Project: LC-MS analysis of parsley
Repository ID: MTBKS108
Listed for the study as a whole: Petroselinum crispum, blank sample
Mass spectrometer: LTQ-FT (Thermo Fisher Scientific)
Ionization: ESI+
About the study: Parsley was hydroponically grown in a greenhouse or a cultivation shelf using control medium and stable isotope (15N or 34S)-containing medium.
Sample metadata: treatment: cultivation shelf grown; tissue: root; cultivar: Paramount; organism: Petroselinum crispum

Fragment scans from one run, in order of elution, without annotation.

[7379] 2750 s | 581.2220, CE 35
179.074:11 271.117:100 272.151:41 287.085:69 370.333:12 373.122:15 417.027:16 423.114:30 433.250:47 443.494:11 449.007:37 451.261:24 452.113:11 459.218:14 505.467:14 506.135:18 507.359:14 516.943:41 519.512:20 533.759:32 534.496:12 535.378:21 537.236:29 545.192:32 549.477:11 554.116:12 562.260:77 563.483:98

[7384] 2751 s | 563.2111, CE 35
250.927:16 271.237:78 297.294:15 303.299:13 309.137:13 312.226:27 355.173:91 363.260:18 384.980:60 403.116:19 403.998:20 407.121:17 418.249:33 429.485:18 431.245:100 442.534:19 458.970:19 460.721:25 487.420:27 496.222:22 498.863:29 501.466:13 505.469:14 514.072:50 530.913:25 533.139:16 544.534:39 545.641:86

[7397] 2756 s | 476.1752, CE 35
147.040:9 169.970:6 179.097:16 203.125:8 211.095:100 230.980:4 235.032:52 253.267:3 266.149:4 277.093:28 301.180:5 308.195:3 319.125:20 405.207:11 423.060:52 441.057:7 458.315:5 458.977:31

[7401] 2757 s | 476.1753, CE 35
147.030:8 170.114:9 179.038:20 203.027:10 211.044:100 235.047:52 277.070:26 301.156:5 319.153:14 405.198:11 423.155:53 441.069:8 458.493:11 459.146:26

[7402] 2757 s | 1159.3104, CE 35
448.328:10 505.467:41 781.467:28 783.622:57 820.616:11 821.606:100 840.304:33 877.357:43 1011.597:10 1056.845:42 1070.415:12 1090.668:19 1094.447:20 1114.501:67 1140.831:15 1141.987:44

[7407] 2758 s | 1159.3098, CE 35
361.250:10 549.541:17 651.544:47 693.309:36 746.364:20 836.241:41 902.643:15 909.750:22 910.802:40 982.535:31 997.827:21 1029.355:100 1098.133:58

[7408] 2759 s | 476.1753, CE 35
146.977:7 170.075:5 179.078:16 203.154:8 211.050:100 235.130:46 277.170:24 301.244:4 319.210:14 405.196:9 423.085:47 441.112:6 458.313:7 459.069:30

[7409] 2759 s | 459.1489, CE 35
147.017:7 170.029:6 179.106:14 183.072:7 189.094:5 203.049:18 209.082:11 211.024:62 223.181:8 235.033:81 237.202:5 253.132:9 269.150:6 277.082:36 297.150:6 301.137:25 319.061:45 329.382:8 330.247:6 337.115:10 355.185:7 397.087:8 405.222:28 422.415:19 423.203:100 440.287:17 441.191:44 450.052:6

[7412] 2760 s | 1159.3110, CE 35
633.362:26 933.073:30 963.587:56 1069.719:22 1146.629:100

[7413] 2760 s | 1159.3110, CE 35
467.337:81 541.423:33 633.370:24 852.588:31 940.802:22 983.944:100 1099.662:43 1114.643:22 1129.151:28 1141.387:97 1142.664:46

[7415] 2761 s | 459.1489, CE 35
146.992:7 174.962:5 179.149:10 182.973:6 203.071:15 209.159:8 211.043:67 223.097:8 235.086:59 236.936:4 253.018:5 277.176:38 291.074:5 296.945:3 301.219:15 311.118:5 319.095:27 329.216:8 334.252:3 337.150:3 355.183:6 397.204:7 405.187:16 415.441:4 423.088:100 440.231:16 441.191:48 444.295:4

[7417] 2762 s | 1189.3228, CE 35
367.192:13 744.192:5 754.307:11 884.619:11 958.305:19 969.654:6 1056.547:24 1126.634:18 1169.635:100

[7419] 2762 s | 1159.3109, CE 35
490.702:44 779.978:24 851.215:27 943.456:53 956.044:100 1006.045:13 1032.745:24 1081.027:28 1090.558:52 1100.581:33 1111.778:19 1116.520:76 1123.571:52 1141.161:42 1143.448:53

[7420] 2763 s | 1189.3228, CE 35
401.050:46 486.723:26 500.293:16 580.356:48 589.405:100 731.150:53 786.830:42 846.414:34 908.723:63 1027.738:48 1042.562:46 1050.817:37 1168.871:71 1175.277:46

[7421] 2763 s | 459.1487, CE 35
170.120:5 179.126:11 183.100:6 188.948:4 203.094:8 211.040:76 213.059:4 221.093:4 223.190:9 235.099:53 237.061:5 253.005:7 277.083:58 301.156:25 319.140:35 329.204:5 337.110:7 378.212:5 385.426:6 393.886:8 396.981:12 405.098:26 415.190:9 423.112:100 440.112:7 441.212:44 449.499:7 450.298:7

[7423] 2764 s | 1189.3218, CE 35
571.535:14 574.411:11 577.567:31 646.395:51 892.069:67 919.286:13 1025.683:30 1134.545:38 1144.433:14 1151.281:60 1160.260:100 1170.217:27 1174.209:62

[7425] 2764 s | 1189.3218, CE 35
402.231:6 530.456:17 634.334:17 697.531:90 904.340:58 983.112:9 1014.420:100 1027.806:9 1058.609:15 1107.104:36 1140.721:43 1146.245:13 1171.540:29

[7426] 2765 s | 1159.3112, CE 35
504.047:31 702.246:68 761.987:21 791.386:88 794.684:64 797.421:68 823.291:19 835.103:49 921.267:46 984.711:85 997.921:77 1007.617:25 1057.440:30 1066.599:22 1107.058:100 1118.969:37 1120.062:52 1121.883:62 1141.383:49

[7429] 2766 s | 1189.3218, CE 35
524.395:14 534.048:100 726.431:39 846.318:41 857.910:27 895.656:33 958.400:62 991.212:27 1078.321:26 1095.884:16 1127.923:30 1138.144:19 1158.577:29 1171.452:55

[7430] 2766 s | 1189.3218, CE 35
735.497:14 749.740:69 878.609:26 913.636:15 915.623:17 1009.404:67 1057.311:11 1058.946:47 1153.537:17 1169.119:97 1171.979:100

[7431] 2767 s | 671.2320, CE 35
285.156:14 387.250:9 403.354:11 405.194:17 420.219:8 442.162:12 448.479:9 462.453:9 490.368:7 495.355:12 507.360:20 515.122:9 524.292:13 539.059:8 542.073:18 579.123:8 586.330:18 588.501:11 594.464:7 608.322:12 613.286:14 620.520:14 623.266:8 625.375:14 627.182:13 652.588:55 653.596:100 661.503:10

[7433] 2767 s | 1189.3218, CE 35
425.484:41 596.504:38 599.406:15 625.482:24 675.790:38 765.648:26 865.118:13 866.024:38 878.697:25 1025.527:15 1027.809:22 1059.441:21 1157.433:100 1172.356:60

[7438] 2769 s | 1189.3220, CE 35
525.040:16 773.902:8 1035.668:37 1061.398:27 1110.110:24 1136.322:12 1147.797:100 1169.466:36

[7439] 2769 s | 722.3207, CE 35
217.064:19 235.084:30 271.216:9 338.854:31 381.202:10 410.902:8 415.382:14 459.289:9 470.713:10 474.314:11 489.510:13 550.309:10 559.167:13 572.905:100 592.603:20 614.953:21 618.975:9 639.599:11 649.050:16 653.293:9 656.041:25 660.356:16 678.293:9 684.422:9 686.564:10 703.502:22 704.363:38 709.596:51

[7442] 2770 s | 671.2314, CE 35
234.264:26 305.368:20 313.261:19 323.038:16 328.189:24 335.358:19 363.354:16 421.007:17 434.751:32 451.081:17 457.148:19 467.172:17 476.868:26 490.398:15 495.535:29 524.103:28 531.104:19 585.092:28 608.201:19 611.590:16 622.972:16 625.489:25 626.558:19 627.490:36 630.973:25 634.409:24 652.196:41 653.388:100

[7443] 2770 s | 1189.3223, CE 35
526.124:13 546.027:29 577.396:11 595.105:20 624.205:8 698.527:13 737.135:17 764.641:12 838.174:15 875.199:6 906.082:49 939.491:18 972.604:9 1043.458:10 1045.851:11 1058.379:25 1059.391:9 1119.044:48 1146.853:7 1158.419:43 1160.563:17 1163.469:100 1172.450:39

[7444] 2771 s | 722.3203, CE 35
285.022:9 309.006:10 320.751:38 339.141:60 349.670:8 357.205:17 359.423:12 370.119:14 411.255:12 470.394:13 512.109:8 520.412:9 554.615:23 555.466:10 572.777:100 583.299:23 589.322:17 595.227:9 636.544:8 641.365:18 647.227:30 659.227:11 662.113:12 664.798:24 677.150:20 678.328:9 703.459:21 704.490:93

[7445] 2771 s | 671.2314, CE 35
305.242:43 341.138:15 380.893:15 403.785:20 467.318:13 471.899:23 486.724:16 507.546:25 515.271:49 525.400:22 542.496:12 543.262:35 558.959:12 586.367:30 607.471:18 614.327:11 626.246:14 627.306:30 628.349:25 633.768:40 641.416:13 646.338:26 649.157:16 651.842:26 653.482:100 654.608:75 657.670:47 664.240:12

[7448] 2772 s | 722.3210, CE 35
229.006:27 320.849:66 339.292:100 391.120:23 396.795:35 410.120:38 452.232:23 483.871:23 504.466:21 554.707:41 558.638:25 560.078:29 571.541:77 572.478:65 573.098:58 575.488:22 593.356:41 619.277:21 631.905:31 635.841:23 649.457:59 657.887:39 661.280:22 676.277:22 677.632:47 693.918:22 703.230:33 704.300:92

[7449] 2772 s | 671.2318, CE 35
230.896:11 282.076:13 305.158:26 309.202:16 327.162:15 388.097:12 403.462:17 405.442:54 453.659:14 456.141:11 465.976:12 495.426:24 500.335:24 510.395:15 525.581:11 542.373:37 580.406:14 592.105:21 600.479:28 606.348:15 611.818:24 612.515:18 618.316:12 625.558:38 626.343:30 627.557:18 653.526:100 654.432:64

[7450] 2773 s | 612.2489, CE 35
317.161:20 379.228:27 388.305:22 402.215:31 406.916:18 415.298:23 424.767:54 426.441:22 431.481:46 432.346:35 447.984:20 450.474:36 458.121:19 465.283:41 483.149:94 518.870:22 523.500:19 530.345:18 538.565:89 539.588:25 547.619:63 555.028:23 568.318:28 576.565:59 584.326:25 594.138:100 595.062:32 602.603:35

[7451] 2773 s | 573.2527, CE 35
265.209:16 278.883:18 373.433:18 374.307:10 379.259:16 381.297:10 383.978:10 395.833:12 396.881:19 411.435:15 433.309:13 443.154:13 444.244:23 451.415:11 475.223:13 483.311:19 485.127:14 498.254:16 508.936:17 510.590:11 519.339:23 522.656:19 525.513:13 537.659:11 554.205:37 555.175:100 556.453:13 564.253:28

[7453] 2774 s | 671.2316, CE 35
219.191:21 266.818:11 279.124:15 305.125:20 387.277:12 403.653:20 405.322:16 421.330:49 422.455:26 423.416:14 483.161:13 495.278:12 515.138:11 516.277:12 544.195:19 547.494:18 571.478:20 580.166:14 597.517:20 609.572:21 612.600:22 613.795:22 616.596:26 627.352:14 628.328:20 653.567:66 654.293:100 659.789:26

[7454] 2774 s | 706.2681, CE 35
255.923:14 271.215:21 318.016:12 436.833:18 447.545:14 464.444:33 481.987:12 526.429:26 528.614:12 544.575:36 550.804:37 559.407:19 566.351:12 567.730:12 574.086:19 576.237:33 577.678:39 621.002:12 642.138:33 644.351:21 652.257:66 656.392:15 662.630:25 668.604:26 678.635:13 687.567:100 688.532:77 689.797:14

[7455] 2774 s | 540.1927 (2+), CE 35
179.133:3 256.244:3 274.205:5 292.217:12 308.223:20 424.100:5 431.223:4 446.362:3 448.800:4 457.763:34 466.789:72 475.696:31 493.765:11 502.803:9 506.388:11 515.300:7 521.227:6 522.267:29 524.319:19 531.300:100 643.171:3 754.272:7 772.356:25 780.241:6 909.317:14

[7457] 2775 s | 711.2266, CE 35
257.047:8 258.132:8 272.171:8 273.272:12 301.222:100 384.388:7 399.132:36 403.215:7 427.969:7 490.052:10 501.403:78 513.406:8 515.198:35 529.422:12 532.504:20 541.060:10 548.682:19 549.360:16 572.352:8 578.996:10 581.212:18 663.357:7 666.564:9 667.286:9 675.306:12 681.278:7 692.448:82 693.451:62

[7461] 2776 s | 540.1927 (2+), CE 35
179.048:4 292.279:7 308.046:19 431.234:7 441.664:3 448.700:5 450.771:3 457.781:31 459.862:3 466.800:75 475.714:26 493.730:9 502.838:8 506.302:10 513.480:3 515.271:6 521.339:6 522.253:21 524.313:14 531.315:100 754.267:5 772.392:18 909.247:11

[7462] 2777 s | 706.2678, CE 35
254.989:26 322.325:22 429.483:23 438.423:52 439.137:25 445.752:32 475.368:20 516.327:35 528.625:33 537.159:25 544.393:30 550.553:43 558.483:43 559.690:29 573.556:25 576.250:29 603.641:29 623.932:60 642.114:72 648.116:24 653.592:42 661.474:40 662.390:100 664.854:41 670.559:47 674.602:33 687.747:62 688.629:53

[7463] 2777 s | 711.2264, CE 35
254.096:16 271.236:10 301.092:65 363.389:9 399.433:35 454.302:39 457.355:15 501.328:100 513.220:12 515.301:78 531.348:19 533.301:12 549.167:35 564.496:10 565.385:18 581.492:30 582.415:13 625.157:14 656.662:11 663.255:20 667.238:11 675.130:16 681.442:15 682.332:26 688.433:9 692.358:44 693.431:96 694.545:14

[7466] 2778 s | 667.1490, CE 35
287.121:100 535.180:76

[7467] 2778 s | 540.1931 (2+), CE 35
179.085:4 292.301:5 308.171:18 421.869:3 431.105:4 441.896:4 448.790:3 457.757:32 459.807:4 466.776:67 475.738:45 486.031:5 492.651:3 493.711:6 502.878:14 506.196:12 515.315:11 522.173:36 524.409:20 531.280:100 531.918:3 754.459:6 772.412:22 780.346:7 909.230:19

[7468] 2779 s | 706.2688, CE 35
365.038:35 379.082:48 394.969:20 470.887:28 507.390:23 524.409:23 528.262:26 529.556:19 551.442:18 558.313:31 559.003:21 567.304:18 574.242:27 588.338:23 614.578:23 616.712:29 617.534:25 634.629:24 640.985:18 644.513:29 661.432:38 664.149:61 670.797:26 671.520:19 678.426:22 683.951:58 687.373:40 688.530:100

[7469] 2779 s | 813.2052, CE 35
271.143:94 308.142:21 341.077:24 433.421:18 475.433:24 505.040:20 518.689:18 519.379:100 520.222:14 549.224:30 562.434:17 584.644:18 590.942:18 651.249:72 663.258:24 665.627:15 675.530:15 681.313:85 691.377:19 713.791:18 719.265:54 760.213:15 763.474:41 769.551:17 776.227:15 779.761:45 794.145:19 795.362:95

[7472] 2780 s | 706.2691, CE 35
234.288:21 271.318:56 277.023:20 308.976:33 325.945:22 349.041:27 433.432:28 435.786:37 452.293:29 479.514:33 509.874:26 516.151:16 523.166:29 531.518:29 607.257:57 610.517:41 617.087:19 618.243:28 632.483:27 639.543:27 641.248:23 645.168:28 662.448:27 663.430:39 671.230:23 674.618:16 689.351:100 691.586:15

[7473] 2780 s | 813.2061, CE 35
271.257:46 300.779:9 442.141:10 494.673:7 505.199:11 519.178:59 525.401:7 530.765:9 563.188:8 573.396:7 580.315:12 611.629:25 617.811:14 637.476:7 651.294:100 655.744:18 666.266:9 671.074:20 680.476:20 681.217:37 756.613:7 765.062:22 765.857:18 769.523:7 776.472:13 794.312:44 795.082:67 795.724:29

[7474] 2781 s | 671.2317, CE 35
269.229:14 441.478:8 449.306:14 451.173:8 477.366:11 479.269:10 497.199:18 511.579:19 518.321:10 523.554:10 526.674:9 537.229:9 541.322:12 544.482:11 582.930:18 584.605:10 587.554:11 591.789:21 597.363:10 599.027:14 618.886:12 629.285:55 637.542:21 643.451:12 648.037:11 654.400:73 655.352:100 664.100:10

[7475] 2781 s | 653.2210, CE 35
271.109:42 272.108:42 273.103:4 291.199:6 295.249:5 299.223:10 300.204:4 313.174:38 315.145:100 323.019:14 325.233:8 341.111:10 343.194:5 353.296:7 383.187:10 434.167:6 449.191:9 467.290:10 477.193:10 485.182:4 519.290:12 520.251:29 521.308:8 566.367:4 617.216:25 633.812:4 634.678:10 635.349:43

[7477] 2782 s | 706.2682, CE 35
234.096:43 297.088:32 325.401:28 370.827:100 389.439:33 468.409:56 508.386:37 526.476:29 529.833:53 541.509:79 545.400:46 559.448:38 569.450:35 572.635:43 605.026:43 608.606:43 633.811:78 640.438:80 653.547:63 658.552:37 660.868:70 662.157:45 683.037:58 688.659:97 689.368:65 690.302:50 691.810:59 698.507:46

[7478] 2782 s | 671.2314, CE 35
257.158:5 326.887:6 335.133:7 365.281:5 405.675:9 427.699:11 473.208:16 480.678:21 509.882:15 519.364:6 523.457:5 526.348:25 541.402:14 542.474:8 546.159:7 591.071:12 595.647:17 601.088:8 608.455:17 609.553:5 615.521:5 627.044:14 629.407:46 632.741:12 639.984:7 642.430:9 654.917:69 655.634:100

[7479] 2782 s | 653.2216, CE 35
253.150:7 271.095:57 272.116:49 273.228:10 291.233:15 295.270:13 313.105:53 315.162:100 323.144:26 325.181:20 341.191:22 383.010:9 431.160:5 449.323:18 467.281:13 477.290:8 485.199:5 491.255:6 511.343:5 519.264:13 520.219:39 521.111:13 566.063:4 599.323:10 617.259:53 623.066:5 634.480:7 635.258:67

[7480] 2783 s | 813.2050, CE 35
271.207:51 301.004:32 333.170:13 433.152:23 463.276:16 505.312:14 519.229:100 525.281:26 537.467:22 549.061:37 567.831:11 571.477:19 611.365:12 651.343:62 654.846:25 663.398:11 666.939:26 681.152:98 681.822:29 714.561:26 727.296:28 740.472:15 766.375:15 767.978:19 782.408:65 788.905:11 794.590:58 798.246:35
